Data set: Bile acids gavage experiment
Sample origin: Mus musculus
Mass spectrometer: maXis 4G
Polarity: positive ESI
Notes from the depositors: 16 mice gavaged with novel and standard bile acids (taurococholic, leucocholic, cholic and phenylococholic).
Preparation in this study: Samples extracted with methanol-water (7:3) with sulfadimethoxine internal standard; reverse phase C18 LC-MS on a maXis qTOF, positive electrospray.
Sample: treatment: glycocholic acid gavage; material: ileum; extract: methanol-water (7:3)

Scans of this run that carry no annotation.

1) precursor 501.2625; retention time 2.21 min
MZ        abundance
===================
129.1053  132
141.1045  243
143.1200  84
144.0848  133
146.0633  201
147.1162  108
155.1212  74
173.0951  141
175.1053  91
187.1039  184
188.0720  999
189.0785  87
190.0748  123
205.0951  173
226.1348  83
270.1382  75
284.1292  74
286.1351  92

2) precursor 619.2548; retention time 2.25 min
MZ        abundance
===================
137.0477  200
197.1298  168
201.1279  172
217.0821  576
229.1186  159
239.1137  195
244.0983  188
244.1299  240
245.0769  999
246.0819  145
246.1427  219
374.1206  417
393.9659  215
415.9768  212
477.9851  241
506.2120  145
540.0003  927
617.3349  175

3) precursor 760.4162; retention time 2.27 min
MZ        abundance
===================
129.1069  99
188.0712  75
201.0867  145
226.1179  86
244.1270  97
258.1071  140
260.1770  73
329.1472  81
355.1651  101
371.2229  129
373.1808  140
388.2548  151
473.2532  83
483.2104  122
501.2301  167
596.3046  110
614.3166  87
760.4187  999

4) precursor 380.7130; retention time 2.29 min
MZ        abundance
===================
100.0794  445
101.0759  676
102.0595  327
129.1059  524
130.0902  386
145.0992  981
147.0788  324
147.1160  779
155.0835  776
173.0945  999
188.0723  405
197.1280  328
201.0881  674
240.0963  419
258.1081  473
260.1964  628
329.1438  696
371.2274  291

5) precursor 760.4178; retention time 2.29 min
MZ        abundance
===================
101.0818  332
173.0949  304
188.0793  453
200.1131  292
201.0916  365
226.1272  384
244.1313  288
258.1096  655
260.2077  370
279.0949  297
329.1429  299
346.1771  306
372.2254  285
373.1736  999
388.2652  490
390.2004  469
501.2400  790
614.2828  332

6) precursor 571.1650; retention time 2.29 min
MZ        abundance
===================
81.0387   49
110.0754  66
126.0663  207
136.0663  120
147.0766  40
152.0581  999
153.0600  76
155.0913  48
156.0778  52
162.0595  43
173.0940  44
186.0856  48
186.1240  44
188.0704  57
201.0894  45
215.1396  50
220.1128  52
266.1205  44

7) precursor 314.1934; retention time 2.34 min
MZ        abundance
===================
84.0856   151
86.1017   177
110.0746  368
116.0746  126
129.1070  167
136.0807  368
147.1158  419
152.0599  212
157.0987  150
169.1349  219
175.1210  386
180.0880  594
185.1651  166
226.1558  136
227.1031  124
244.1637  999
245.1701  190
272.1720  235

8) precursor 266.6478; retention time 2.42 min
MZ        abundance
===================
84.0873   377
110.0752  410
115.0914  214
120.0830  191
129.1045  240
130.0691  454
130.0891  425
132.0836  456
133.0874  144
147.1155  251
158.0620  209
158.0876  139
159.0930  999
170.0618  619
175.1207  152
187.0886  332
204.1341  372
230.1229  145

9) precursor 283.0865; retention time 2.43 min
MZ        abundance
===================
84.0864   99
110.0749  235
112.0569  51
120.0844  145
127.0911  45
129.1066  60
130.0727  52
130.0890  70
136.0646  999
137.0667  113
143.1186  43
147.1172  52
156.0823  102
157.1336  39
175.1185  69
195.1120  39
201.1243  44
229.1485  43

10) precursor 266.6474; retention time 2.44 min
MZ        abundance
===================
84.0860   260
110.0747  432
115.0901  137
120.0832  205
129.1040  308
130.0672  444
130.0889  201
132.0835  514
142.0672  117
147.1161  162
158.0602  126
159.0940  999
160.0986  113
170.0610  339
175.1199  152
187.0880  137
204.1349  257
230.1219  112

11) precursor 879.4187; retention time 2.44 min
MZ        abundance
===================
204.0857  77
217.1216  47
227.1112  80
231.1003  52
235.1240  49
336.1629  87
354.1773  154
356.1487  56
357.1670  49
401.1981  47
433.2253  46
445.1998  47
465.2113  52
635.3129  61
663.3065  110
664.3190  125
709.3154  134
879.4258  999

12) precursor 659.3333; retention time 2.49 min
MZ        abundance
===================
126.0946  999
187.1439  142
189.0839  124
228.1345  175
267.1065  180
285.1559  533
320.1582  258
356.1871  203
386.2004  135
391.1928  156
438.1991  131
455.2232  155
473.2333  380
508.2522  125
526.2601  198
544.2734  557
545.2709  128
659.3360  150

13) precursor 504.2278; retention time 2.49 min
MZ        abundance
===================
86.1018   999
110.0738  233
140.0723  329
143.1201  314
157.1362  321
159.0781  211
161.0964  269
184.1104  345
185.0576  656
185.1284  209
201.1242  253
202.1212  182
203.0670  777
212.1027  349
213.0852  220
230.1175  274
231.0624  702
283.1405  192

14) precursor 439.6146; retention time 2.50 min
MZ        abundance
===================
110.0762  86
120.0849  135
129.1037  55
136.0649  999
137.0682  61
152.0572  39
156.0796  72
175.1194  40
187.1052  33
199.1096  38
215.1387  40
216.0872  177
217.0844  33
217.1176  40
253.1317  36
267.1059  35
324.1497  35
332.0728  34

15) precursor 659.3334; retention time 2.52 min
MZ        abundance
===================
102.0607  227
110.0733  242
126.0945  999
136.0634  249
147.0783  463
186.1257  342
187.1083  301
227.1029  210
228.1347  311
230.1116  216
244.1280  816
285.1562  418
356.1984  315
455.2221  269
473.2307  367
508.2559  321
526.2637  277
544.2746  270

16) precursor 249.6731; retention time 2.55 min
MZ        abundance
===================
84.0869   52
86.1018   310
110.0746  68
112.0892  53
114.1063  40
115.0900  41
116.0737  202
130.0975  109
140.0832  56
157.1075  23
158.0955  198
175.1204  999
176.1241  87
185.1047  94
194.1281  25
195.1132  64
199.1792  32
213.1240  26

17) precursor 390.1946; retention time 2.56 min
MZ        abundance
===================
102.0596  434
110.0747  905
129.0683  337
129.1043  485
130.0893  325
132.1048  561
143.1202  491
147.1154  432
167.0836  383
195.0782  515
197.1291  534
213.0879  614
231.0973  999
234.1440  534
241.0831  400
243.1342  697
321.1747  528
348.1646  482

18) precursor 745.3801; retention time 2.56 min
MZ        abundance
===================
175.1192  140
187.1100  50
213.0880  42
216.0994  29
228.1343  34
242.1499  32
243.1355  30
245.1123  126
258.1077  53
317.1538  30
329.1454  51
359.1513  33
360.1404  44
472.2420  28
488.2807  81
501.2242  77
742.3635  32
745.3823  999

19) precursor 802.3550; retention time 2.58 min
MZ        abundance
===================
185.0947  115
213.0871  300
235.0921  131
243.1080  164
308.1585  105
326.1712  517
343.1967  143
442.1545  189
454.2275  721
455.2311  216
459.1812  251
460.1730  147
477.1932  497
568.2672  256
669.3203  273
670.3241  103
785.3308  193
802.3561  999

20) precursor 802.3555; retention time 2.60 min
MZ        abundance
===================
203.1006  175
213.0859  435
226.0812  248
235.0949  177
242.1461  161
243.1037  297
308.1608  164
326.1693  384
339.2002  174
343.1975  272
426.2331  180
454.2274  842
455.2400  173
459.1810  255
477.1980  429
568.2646  221
785.3282  182
802.3651  999

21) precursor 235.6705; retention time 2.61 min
MZ        abundance
===================
84.0860   340
86.1005   999
87.1062   82
95.0626   123
110.0742  566
116.0750  97
129.1051  175
130.0921  267
147.1144  235
156.0782  166
157.1101  86
158.0948  153
167.0935  129
173.1264  117
175.1184  469
178.1394  133
185.0740  81
226.1571  97

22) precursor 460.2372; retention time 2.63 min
MZ        abundance
===================
86.1024   616
129.1056  482
132.1046  341
169.0989  534
175.1217  445
183.1140  440
184.0715  539
185.0560  686
197.0903  443
199.1107  410
201.1236  999
202.0829  701
214.1187  444
215.1372  715
217.0821  445
229.1189  354
230.0770  507
247.1265  337

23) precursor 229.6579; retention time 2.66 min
MZ        abundance
===================
84.0831   65
86.1035   70
93.0489   97
95.0648   73
110.0752  999
112.0838  67
122.0752  151
130.0688  255
130.0901  110
132.0831  508
142.0694  133
156.0789  232
158.0928  117
159.0940  325
160.0848  64
165.0774  65
170.0617  479
175.1192  66

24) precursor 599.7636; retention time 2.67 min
MZ        abundance
===================
136.0785  999
137.0810  98
175.0741  121
203.0663  210
234.1458  114
235.1451  234
251.1006  69
263.1384  104
338.1349  99
348.1182  628
349.1194  179
362.2007  65
366.1292  593
367.1351  108
407.2236  68
433.2361  101
465.1938  161
562.2862  86

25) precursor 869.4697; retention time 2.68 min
MZ        abundance
===================
244.1645  47
245.1855  87
297.1931  39
302.1350  31
325.1843  117
341.1781  22
358.2085  98
396.2260  22
399.1823  38
551.3223  31
568.3433  111
569.3467  29
609.2943  23
626.3182  68
627.3168  20
639.3813  60
640.3820  24
869.4734  999

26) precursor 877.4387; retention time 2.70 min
MZ        abundance
===================
152.0576  57
215.1452  51
263.1517  52
295.1234  46
344.1806  43
352.1942  170
353.2056  49
465.2127  49
481.2393  42
493.2024  46
630.2737  57
635.3155  110
663.3145  279
664.3152  79
707.3279  76
874.4069  64
875.3928  47
877.4436  999

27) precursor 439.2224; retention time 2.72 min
MZ        abundance
===================
110.0750  488
143.1207  651
171.1147  255
199.1095  245
215.1399  999
216.1433  147
221.1032  196
227.1031  320
239.1143  102
249.0990  113
267.1083  276
352.1984  155
354.1697  388
354.6715  142
356.1454  314
378.1390  125
396.1499  256
424.1430  236

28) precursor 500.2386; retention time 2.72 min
MZ        abundance
===================
86.1013   76
110.0751  98
156.0789  408
185.1663  999
186.1688  98
187.1095  127
201.1232  91
213.1602  359
214.1635  47
229.1183  90
239.1138  163
245.1147  43
257.1241  520
258.1286  75
328.1850  116
413.2145  126
432.1338  53
500.2399  57

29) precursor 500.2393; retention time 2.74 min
MZ        abundance
===================
86.1023   184
110.0751  191
129.1067  130
156.0794  465
185.0924  216
185.1662  999
187.1092  234
203.1020  161
213.0871  311
213.1599  576
227.1048  127
239.1129  192
257.1238  714
258.1283  129
274.1393  117
288.1168  145
314.1330  122
413.2170  154

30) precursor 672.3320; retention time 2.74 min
MZ        abundance
===================
124.0907  167
136.0788  124
170.0936  999
171.0976  84
183.1515  65
211.1440  60
229.1159  95
233.1301  120
261.1237  175
263.1181  60
281.1234  256
299.1342  448
300.1349  87
340.1841  129
374.2057  59
503.2456  89
509.2680  131
672.3320  584

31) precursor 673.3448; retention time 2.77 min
MZ        abundance
===================
170.0942  999
187.0736  319
215.1385  229
258.1078  535
261.1209  208
281.1243  242
286.1399  791
299.1328  463
300.1531  450
329.1809  260
357.1774  663
371.1894  559
399.2220  212
442.2313  236
442.2622  362
470.2549  421
509.2735  258
673.3448  579

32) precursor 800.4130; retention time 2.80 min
MZ        abundance
===================
101.0734  225
215.1400  329
217.1215  316
226.1182  277
244.1293  228
297.1542  583
318.1602  294
325.1907  356
368.2262  226
373.1641  251
396.2230  850
465.2381  291
483.2513  290
548.2787  217
566.2947  786
567.2896  357
584.3088  507
800.4114  999

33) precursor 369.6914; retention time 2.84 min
MZ        abundance
===================
84.0874   144
86.1026   122
110.0762  274
120.0839  118
129.1067  293
136.0788  211
143.1204  114
147.1137  99
175.1196  125
201.1221  142
207.1139  145
209.1380  99
213.0908  102
215.1389  999
220.1107  98
229.1549  134
237.1334  201
272.1693  100

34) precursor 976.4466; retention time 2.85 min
MZ        abundance
===================
187.1124  51
215.1366  92
229.1570  45
244.1272  60
343.2101  96
356.1926  48
366.1410  51
458.2314  90
488.2071  46
502.2371  44
503.2855  52
562.2408  53
570.3303  55
629.3011  46
772.3954  48
972.5106  46
973.5203  54
976.4529  999

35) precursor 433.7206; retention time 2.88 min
MZ        abundance
===================
86.1019   320
110.0752  803
132.1036  569
143.1202  896
157.1363  223
183.1130  303
187.1072  381
189.1245  831
210.1258  310
213.0872  343
213.1592  303
215.1395  225
243.1321  229
247.1117  269
320.1701  301
347.1820  563
348.1656  778
365.1910  999

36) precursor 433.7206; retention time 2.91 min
MZ        abundance
===================
86.1024   510
110.0760  468
120.0855  290
143.1197  539
173.1296  414
185.1645  294
187.1098  515
187.1435  945
189.1241  292
201.1201  540
203.1021  414
213.0858  264
213.1592  330
215.1393  999
219.1346  353
229.1175  488
348.1689  262
365.1891  290

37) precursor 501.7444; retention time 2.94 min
MZ        abundance
===================
185.1304  492
187.1060  482
197.1296  405
199.1817  438
200.1045  401
201.0887  610
201.1249  431
215.1371  397
217.0836  570
229.1189  496
229.1541  526
242.1493  999
243.1350  432
244.1316  521
245.0766  799
260.1593  569
286.1771  449
288.1561  444

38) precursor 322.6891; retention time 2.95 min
MZ        abundance
===================
86.1014   539
110.0755  119
112.0909  158
115.0901  136
116.0737  232
143.1200  119
157.1365  127
158.0938  500
173.0943  156
175.1201  499
183.1148  231
201.1238  999
202.1251  135
215.1151  312
229.1178  320
232.1419  123
286.1505  170
303.1758  282

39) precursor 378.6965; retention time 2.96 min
MZ        abundance
===================
86.1030   162
102.0569  91
110.0749  338
129.1059  131
131.0853  89
136.0782  457
156.0789  999
171.0801  92
173.1302  247
175.1185  141
183.1127  183
201.1250  327
212.1010  98
213.0865  99
217.0887  123
251.1475  91
265.0865  114
269.1617  195

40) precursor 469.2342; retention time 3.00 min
MZ        abundance
===================
120.0842  746
129.1044  790
130.0876  568
147.1142  954
195.0741  386
200.1400  386
201.1236  424
212.1017  538
213.0874  472
217.0821  349
218.1484  999
230.1145  370
240.0984  554
241.0810  414
245.1120  368
258.1085  391
365.2177  540
460.2264  449

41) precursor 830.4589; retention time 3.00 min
MZ        abundance
===================
215.1412  217
227.1749  194
228.1368  209
231.0954  260
257.1260  278
258.1072  401
275.1361  999
330.1616  333
374.2005  304
439.2524  175
443.2479  285
457.2673  476
458.2216  180
458.2667  198
556.3311  452
604.2940  194
685.3947  191
830.4608  888

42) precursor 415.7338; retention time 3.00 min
MZ        abundance
===================
86.1017   793
110.0755  310
116.0739  436
120.0829  394
143.1189  319
159.0787  413
173.1297  346
183.1138  476
187.0734  553
187.1096  492
197.1288  388
199.1802  524
200.1415  336
201.1237  999
203.1064  345
215.1398  480
229.1186  409
231.0974  413

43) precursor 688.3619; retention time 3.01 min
MZ        abundance
===================
147.1146  165
183.1132  107
201.1235  290
215.1387  219
226.1547  100
228.1355  116
229.1523  129
240.1376  87
243.1047  105
243.1322  156
244.1312  91
244.1645  999
245.1654  137
296.1942  645
297.1998  138
314.2052  349
375.2028  235
551.2902  101

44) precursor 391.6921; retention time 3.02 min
MZ        abundance
===================
86.1023   188
110.0752  999
120.0842  357
136.0787  334
156.0791  509
181.0983  205
183.1512  208
202.0819  167
224.1149  187
228.0617  177
235.0829  357
235.1073  514
252.1085  326
255.1467  185
269.1592  370
296.1245  185
366.1758  271
383.1993  426

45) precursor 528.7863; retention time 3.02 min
MZ        abundance
===================
129.1054  134
169.0994  139
186.1241  109
187.1082  276
202.0832  76
203.1034  95
214.1204  70
215.1396  91
229.1547  999
230.0773  495
230.1538  216
231.0967  264
298.1394  80
300.1899  219
302.1348  106
318.1486  339
343.1598  106
416.2517  71

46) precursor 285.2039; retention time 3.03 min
MZ        abundance
===================
84.0873   236
85.0863   100
86.1021   600
110.0759  542
116.0748  188
120.0854  315
129.1053  462
130.0883  370
143.1199  117
147.1138  620
175.1173  121
185.1653  209
197.1029  105
197.1687  105
199.1841  161
226.1540  257
244.1649  999
245.1670  396

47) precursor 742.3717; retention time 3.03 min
MZ        abundance
===================
110.0744  160
156.0788  802
211.1436  184
230.1142  355
231.0991  347
244.1305  162
269.1602  330
272.1634  200
297.1910  198
302.1334  369
325.1862  916
326.1871  240
341.1798  504
396.2251  293
399.1826  268
440.2488  999
626.3103  219
742.3728  519

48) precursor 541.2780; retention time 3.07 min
MZ        abundance
===================
129.1058  116
136.0776  116
187.1085  160
187.1447  999
188.1495  193
213.0849  98
215.1397  451
217.1351  101
228.1328  88
243.1348  104
244.1313  84
258.1435  121
272.1729  86
279.0995  84
314.1706  81
329.1834  104
344.1838  87
480.1717  94

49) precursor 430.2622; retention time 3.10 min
MZ        abundance
===================
84.0858   183
86.1019   999
101.0761  222
110.0752  559
120.0841  262
129.1079  246
130.0917  197
131.1222  256
141.1043  208
143.1189  370
175.1188  211
183.1176  234
187.1096  212
189.1265  205
196.1478  203
197.1298  276
200.1404  214
201.1248  357

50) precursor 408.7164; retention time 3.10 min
MZ        abundance
===================
86.1014   626
120.0840  999
129.1061  575
143.1205  418
156.0788  478
158.0957  438
171.1151  448
185.1301  579
186.0880  500
187.0748  577
201.1233  590
212.1030  533
233.1652  374
258.1091  817
286.1392  922
300.1559  388
357.1765  526
371.1920  434

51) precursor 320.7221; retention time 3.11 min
MZ        abundance
===================
84.0872   54
86.1016   147
104.0580  65
110.0754  128
120.0831  61
129.1049  228
130.0888  191
132.1049  55
143.1207  490
144.1221  46
147.1147  382
175.1224  47
185.1666  117
189.1238  48
199.1825  72
226.1552  172
244.1656  999
245.1684  197

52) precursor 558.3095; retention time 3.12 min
MZ        abundance
===================
86.1020   795
110.0755  491
120.0847  548
143.1216  774
147.0776  516
183.1501  549
185.0947  575
197.1289  638
199.1082  727
201.1239  912
213.0864  642
215.1378  775
227.1053  999
229.1187  567
229.1553  719
242.1487  703
245.0786  733
327.1255  479

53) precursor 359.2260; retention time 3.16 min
MZ        abundance
===================
86.1020   538
110.0763  378
120.0831  424
127.0905  272
129.1047  275
141.1038  220
143.1200  999
155.1210  208
171.1155  221
185.0927  379
189.1253  404
200.1409  695
201.1243  203
213.0885  260
217.1342  204
229.1557  386
243.1697  436
263.1368  246

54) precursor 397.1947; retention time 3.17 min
MZ        abundance
===================
86.1027   291
110.0756  472
120.0846  860
129.1048  605
136.0793  406
147.1139  275
175.1203  999
183.1144  267
183.1493  526
184.0712  243
187.1453  265
201.1222  304
202.0831  332
211.1446  263
229.1547  642
230.0798  241
249.1245  282
304.1602  443

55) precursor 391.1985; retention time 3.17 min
MZ        abundance
===================
86.1018   123
104.0572  195
110.0760  226
120.0841  296
127.0912  854
132.1053  173
143.1209  348
156.0785  106
171.1123  107
173.1294  168
175.0914  999
176.0948  107
189.0700  161
189.1251  361
201.1232  141
203.0836  283
215.1361  115
219.1337  119

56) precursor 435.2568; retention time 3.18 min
MZ        abundance
===================
86.1015   190
120.0857  236
129.1060  208
136.0793  121
155.0839  189
169.1356  138
185.1662  999
199.1091  341
204.1358  272
213.1593  127
215.1418  160
217.1353  212
227.1022  545
301.1490  134
318.1760  360
329.1803  129
340.1860  116
431.2600  277

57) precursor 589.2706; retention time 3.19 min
MZ        abundance
===================
157.1359  848
185.1295  999
185.1657  160
186.1327  131
187.1094  128
215.1390  190
216.0987  112
229.1153  130
229.1560  139
245.0783  134
245.1157  114
260.0892  151
284.1948  137
345.1746  152
357.1786  143
373.1700  257
587.3322  123
589.2761  119

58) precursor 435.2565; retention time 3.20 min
MZ        abundance
===================
86.1020   256
110.0754  154
120.0835  397
129.1050  265
136.0791  165
147.1133  173
155.0840  228
185.1666  999
199.1076  339
201.1226  226
204.1356  322
213.1603  217
215.1376  225
227.1033  599
263.1389  165
318.1748  302
329.1838  188
431.2625  174

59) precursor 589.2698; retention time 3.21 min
MZ        abundance
===================
86.1023   138
157.1355  999
185.1293  884
185.1646  150
201.1237  195
215.1404  214
217.1184  140
228.1315  136
229.1197  304
229.1551  151
242.1498  105
243.1340  176
245.0806  102
284.1943  125
330.1644  152
357.1741  139
358.1588  430
471.2425  104

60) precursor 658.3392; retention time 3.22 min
MZ        abundance
===================
171.1159  235
173.1311  175
187.0706  186
187.1094  507
199.1063  308
201.1246  445
215.1392  589
227.1020  999
229.1542  233
244.1306  211
270.1815  227
282.1807  162
340.1843  492
353.2192  515
371.2283  217
452.2834  237
459.2444  862
460.2475  237

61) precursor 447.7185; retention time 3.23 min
MZ        abundance
===================
86.1012   147
110.0754  231
120.0855  188
136.0783  183
155.0836  185
167.0943  224
178.0605  154
195.0880  818
199.1796  208
201.1202  137
203.1407  120
215.1392  291
227.1753  173
243.1342  256
244.1295  999
247.1126  138
308.1701  167
423.1983  131

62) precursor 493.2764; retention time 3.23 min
MZ        abundance
===================
100.0816  99
110.0768  135
119.0521  105
120.0849  209
136.0807  116
155.0833  97
155.1202  258
156.0792  128
201.1231  141
214.1913  119
229.1577  104
229.2018  228
251.0701  305
265.0853  999
266.0868  262
322.1446  139
464.2484  149
493.2776  812

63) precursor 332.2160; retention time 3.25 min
MZ        abundance
===================
84.0874   88
86.1018   470
91.0593   73
105.0721  83
110.0747  461
120.0827  417
128.1106  159
129.1108  118
144.0788  64
156.0782  93
170.0586  77
173.1299  999
174.1326  128
175.1185  114
178.1324  71
201.1217  63
235.1176  125
237.1225  71

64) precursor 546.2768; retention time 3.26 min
MZ        abundance
===================
86.1015   314
110.0740  202
141.0687  293
159.0789  287
183.1124  300
187.0724  999
187.1083  382
197.1291  242
199.1797  216
200.1376  287
201.1249  379
215.1386  623
229.1181  757
229.1548  290
230.1227  227
243.1334  376
272.1576  236
300.1561  326

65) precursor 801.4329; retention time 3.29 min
MZ        abundance
===================
203.1034  443
274.1392  206
286.1759  245
314.1708  171
326.1703  166
357.2128  213
397.2057  527
415.2177  723
468.2446  294
486.2538  595
500.3081  171
510.2910  179
528.3008  572
571.3395  167
581.3284  285
599.3380  999
600.3417  310
801.4359  209

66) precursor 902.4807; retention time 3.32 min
MZ        abundance
===================
286.1718  97
304.1489  484
357.2096  90
375.1865  391
397.2070  173
415.2156  287
468.2419  147
486.2543  332
487.2562  91
500.3041  98
510.2931  117
528.3018  343
529.3049  111
571.3453  124
581.3275  259
599.3369  999
600.3424  294
902.4821  315

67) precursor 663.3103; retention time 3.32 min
MZ        abundance
===================
175.1189  178
187.1086  403
202.0843  160
245.1129  288
275.1345  145
285.1191  226
303.1285  252
344.1425  309
368.1577  230
386.1668  250
404.1768  173
459.2154  185
499.1976  142
517.2064  237
628.3394  999
629.3419  401
661.3358  187
663.3172  225

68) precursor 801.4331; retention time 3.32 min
MZ        abundance
===================
203.1047  590
243.1336  206
274.1402  221
286.1771  184
344.1795  261
357.2108  184
397.2076  405
415.2161  691
416.2222  235
468.2448  256
486.2550  662
510.2917  193
528.3008  644
571.3395  197
581.3260  332
599.3392  999
600.3390  315
801.4311  331

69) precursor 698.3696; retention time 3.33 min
MZ        abundance
===================
127.0901  489
155.0837  968
169.1382  119
197.1290  117
244.1280  253
252.1337  999
253.1378  132
272.1599  149
323.2072  621
324.2108  105
351.2004  583
352.2055  97
410.2369  99
438.2339  298
544.2972  151
567.2767  224
641.3468  128
698.3685  612

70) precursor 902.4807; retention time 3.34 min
MZ        abundance
===================
279.1729  115
304.1500  473
305.1540  87
357.2103  82
375.1863  368
397.2049  106
415.2158  220
468.2397  140
486.2514  315
487.2607  103
500.3043  83
528.3035  388
529.2993  90
571.3388  132
581.3264  226
599.3400  999
600.3418  304
902.4863  420

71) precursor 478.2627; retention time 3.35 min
MZ        abundance
===================
86.1012   339
110.0744  197
120.0851  279
143.1204  999
155.0824  362
173.1295  277
175.1195  418
185.1294  219
187.1076  191
200.1386  206
201.1248  251
217.1180  424
229.1183  196
270.1080  469
369.1786  191
393.2097  790
393.7109  387
417.2425  239

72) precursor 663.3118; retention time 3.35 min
MZ        abundance
===================
187.1068  188
202.0821  137
203.1020  150
215.1392  196
245.1127  999
300.1530  143
303.1332  135
361.1815  146
383.2290  336
386.1638  283
404.1770  184
517.2045  255
535.2150  155
628.3383  823
629.3408  350
660.3569  166
661.3383  266
663.3136  232

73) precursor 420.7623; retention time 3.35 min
MZ        abundance
===================
86.1021   588
110.0751  224
120.0845  423
129.1064  421
130.0891  212
136.0773  168
147.1145  220
155.0827  458
159.0933  468
186.1256  167
197.1266  198
199.1810  991
200.1406  171
218.1499  280
284.1218  999
300.1571  211
369.2094  209
397.2076  237

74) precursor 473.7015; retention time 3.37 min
MZ        abundance
===================
120.0846  390
129.1053  442
130.0883  400
136.0785  958
146.0622  251
147.1151  620
159.0938  202
215.1378  224
229.1545  452
233.0911  272
245.0765  440
246.0889  270
250.1182  999
251.1174  287
278.1527  657
289.0803  203
392.1491  290
425.2203  321
